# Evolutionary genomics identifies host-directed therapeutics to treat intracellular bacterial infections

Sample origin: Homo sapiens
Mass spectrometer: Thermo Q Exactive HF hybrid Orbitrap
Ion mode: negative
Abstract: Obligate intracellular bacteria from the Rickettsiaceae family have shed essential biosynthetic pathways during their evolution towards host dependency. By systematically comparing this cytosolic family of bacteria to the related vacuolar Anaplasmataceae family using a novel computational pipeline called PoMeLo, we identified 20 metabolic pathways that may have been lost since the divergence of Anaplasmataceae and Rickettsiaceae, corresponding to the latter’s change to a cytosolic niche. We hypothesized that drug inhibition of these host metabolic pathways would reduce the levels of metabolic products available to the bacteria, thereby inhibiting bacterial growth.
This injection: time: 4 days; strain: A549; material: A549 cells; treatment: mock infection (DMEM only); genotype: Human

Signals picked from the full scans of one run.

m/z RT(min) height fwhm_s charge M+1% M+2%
114.9886 10.13 8.7e5 6 1 2 15
130.9835 10.13 7.9e5 8 1 14 14
61.9882 10.13 7.0e5 3 - - -
304.9088 10.13 3.9e5 8 1 18 23
164.9443 10.13 2.9e5 8 1 16 -
640.1409 10.13 2.0e5 3 1 25 -
262.9214 10.13 1.6e5 6 - - -
505.9784 10.13 1.0e5 4 - - -
126.9049 10.13 8.2e5 6 - - -
78.9590 10.14 9.2e5 2 - - -
652.0471 10.14 2.7e5 8 1 23 -
90.9874 10.15 2.5e5 3 - - -
96.9522 10.15 2.2e5 5 - - -
96.9862 10.15 1.5e5 1 - - -
633.1132 10.16 6.5e5 3 1 38 27
306.0765 10.16 5.1e5 3 1 7 -
709.1224 10.16 3.7e5 3 1 24 13
177.0338 10.16 3.6e5 4 - - -
67.9060 10.16 3.5e5 3 - - -
247.0394 10.16 3.0e5 8 - - -
67.9072 10.16 2.0e5 3 - - -
580.0792 10.16 1.8e5 3 1 24 -
622.1296 10.16 1.7e5 2 2 71 -
504.0693 10.16 1.4e5 3 1 38 33
152.7863 10.16 1.3e5 3 - - -
126.9049 10.17 8.4e5 4 - - -
665.0648 10.17 2.4e5 3 1 33 33
320.0623 10.17 1.9e5 7 1 14 -
731.0922 10.17 1.1e5 3 1 44 -
275.0175 10.21 1.6e5 9 - - -
485.1989 10.21 1.6e5 2 1 24 -
840.0459 10.21 1.2e5 3 - - -
78.9590 10.22 9.5e5 8 - - -
61.9883 10.22 5.9e5 4 - - -
427.0258 10.22 1.4e5 15 - - -
133.0142 10.23 5.2e5 17 1 6 -
786.2086 10.23 1.1e5 3 - - -
402.9949 10.24 5.2e5 8 1 10 -
282.9625 10.24 5.2e5 3 - - -
111.0087 10.24 2.4e5 5 - - -
166.9750 10.24 1.5e5 5 - - -
426.0224 10.24 1.2e6 15 - - -
370.9786 10.24 7.2e5 3 1 8 -
604.0698 10.24 3.0e5 3 1 22 -
360.9706 10.24 2.9e5 5 1 13 -
436.9662 10.24 1.9e5 4 - - -
524.9824 10.24 1.9e5 3 - - -
282.9531 10.24 1.4e5 3 - - -
64.3373 10.25 1.2e6 3 - - -
308.9782 10.25 3.2e5 4 - - -
91.0192 10.25 2.7e5 4 - - -
84.7476 10.25 2.0e5 4 - - -
678.9860 10.25 1.7e5 3 - - -
84.7493 10.25 1.6e5 3 - - -
438.9136 10.25 1.2e5 7 - - -
579.2821 10.26 3.7e5 2 - - -
578.7858 10.26 1.8e5 2 - - -
578.7582 10.26 1.7e5 2 3 76 -
322.9970 10.26 1.2e5 3 - - -
299.9944 10.26 1.0e6 3 2 27 -
144.7570 10.26 5.6e5 2 - - -
315.9694 10.26 4.5e5 3 2 22 -
144.7606 10.26 4.0e5 2 - - -
600.9979 10.26 3.9e5 3 1 40 20
134.0471 10.26 3.5e5 9 - - -
406.9639 10.26 3.0e5 6 1 22 26
590.0124 10.26 2.9e5 3 2 44 -
469.9928 10.26 2.8e5 3 2 31 -
632.9468 10.26 2.7e5 3 1 19 22
369.5899 10.26 2.7e5 3 2 37 -
64.4487 10.26 2.4e5 2 - - -
175.0247 10.26 2.0e5 3 - - -
529.1076 10.26 2.0e5 3 2 34 -
221.0302 10.26 1.9e5 3 - - -
605.9867 10.26 1.7e5 2 - - -
113.0243 10.26 1.7e5 4 - - -
300.9934 10.26 1.3e5 3 - - -
740.1882 10.26 1.2e5 2 - - -
485.9682 10.26 1.2e5 3 - - -
254.9911 10.26 1.0e5 2 - - -
145.0078 10.26 1.0e5 2 - - -
126.9049 10.27 8.7e5 5 - - -
364.9574 10.27 1.1e5 4 - - -
316.9701 10.27 1.1e5 3 - - -
348.9830 10.28 2.2e5 4 2 34 -
158.9411 10.28 1.5e5 4 - - -
78.9590 10.30 7.8e5 1 - - -
241.0595 10.30 1.7e5 21 - - -
226.9660 10.30 1.1e5 7 - - -
61.9883 10.32 5.2e5 2 - - -
78.9590 10.33 7.3e5 3 - - -
368.9994 10.33 4.4e5 4 1 10 -
402.0110 10.33 1.2e5 16 - - -
638.0314 10.34 2.4e5 4 1 21 -
529.1079 10.36 3.1e5 2 2 44 -
162.8390 10.36 1.9e5 2 - - -
160.8418 10.36 1.9e5 1 - - -
547.9575 10.36 3.3e5 19 1 14 -
96.9875 10.37 1.6e5 5 - - -
126.9050 10.38 8.7e5 5 - - -
